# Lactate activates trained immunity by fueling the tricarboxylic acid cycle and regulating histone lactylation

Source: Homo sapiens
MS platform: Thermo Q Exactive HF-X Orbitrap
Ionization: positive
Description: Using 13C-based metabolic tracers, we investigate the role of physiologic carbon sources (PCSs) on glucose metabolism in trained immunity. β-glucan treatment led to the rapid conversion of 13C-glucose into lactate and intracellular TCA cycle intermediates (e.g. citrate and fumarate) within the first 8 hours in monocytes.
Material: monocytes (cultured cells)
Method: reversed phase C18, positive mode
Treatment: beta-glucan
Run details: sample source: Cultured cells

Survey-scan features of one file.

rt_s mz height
752 533.2846 7.4e4
752 424.7473 6.9e4
752 443.7847 6.7e4
752 524.3708 5.9e4
752 451.7708 5.7e4
752 469.2707 5.7e4
752 468.3891 5.4e4
752 509.2635 5.1e4
752 520.3760 4.5e4
752 496.3394 4.4e4
752 568.3393 3.7e4
752 614.4828 3.6e4
752 603.2926 3.5e4
752 450.2026 3.5e4
752 605.3085 3.5e4
752 424.2490 3.1e4
752 432.2795 2.8e4
752 511.3027 2.6e4
752 451.2725 2.5e4
752 493.2919 2.2e4
752 573.3028 2.2e4
752 431.2552 2.2e4
752 633.3082 1.8e4
752 471.2477 1.5e4
752 475.2814 1.3e4
752 576.5328 1.2e4
752 520.3403 1.2e4
752 393.2090 1.0e4
752 541.4503 1.0e4
752 480.3081 9.9e3
752 437.2352 9.6e3
752 585.4760 9.3e3
753 485.2638 8.7e4
753 482.4048 7.7e4
753 463.2815 7.1e4
753 526.4313 6.9e4
753 438.3783 6.8e4
753 452.3940 4.0e4
753 424.3628 3.9e4
753 392.2928 3.8e4
753 484.2820 3.3e4
753 647.4319 3.0e4
753 643.2842 2.8e4
753 600.4679 2.8e4
753 408.7724 2.8e4
753 645.3002 2.6e4
753 408.3678 2.5e4
753 624.5551 2.4e4
753 622.5385 2.1e4
753 464.3132 1.9e4
753 439.2544 1.8e4
753 544.3397 1.6e4
753 487.3599 1.4e4
753 611.5718 1.3e4
753 611.5128 1.2e4
753 432.3315 1.1e4
753 591.5344 1.0e4
753 599.5219 9.7e3
753 570.2823 9.4e3
753 395.7559 6.4e4
753 403.7420 5.8e4
753 429.2396 2.5e4
753 399.3074 2.4e4
753 413.3231 2.2e4
753 403.2437 2.2e4
753 628.4985 1.9e4
753 457.3493 1.8e4
753 429.3180 1.7e4
753 405.2605 1.7e4
753 403.1381 9.3e3
754 595.2850 5.0e4
754 512.4155 4.7e4
754 496.4206 4.1e4
754 556.4413 3.9e4
754 540.4470 3.5e4
754 394.3521 3.1e4
754 443.3336 2.7e4
754 584.4728 2.3e4
754 556.2954 2.3e4
754 502.2925 2.1e4
754 476.3062 1.8e4
754 391.3414 1.6e4
754 473.3442 1.2e4
754 604.2961 1.1e4
754 618.5438 1.1e4
754 466.3287 1.1e4
754 391.2010 1.0e4
754 425.2140 9.8e3
754 607.1940 9.5e3
755 644.5966 8.7e4
755 626.5857 7.5e4
755 529.2511 5.9e4
755 629.5492 5.3e4
755 482.3237 1.8e4
755 400.7579 1.7e4
755 522.3552 1.7e4
755 462.3339 1.5e4
755 546.3533 1.1e4
755 556.5449 1.1e4
755 409.2556 9.4e3
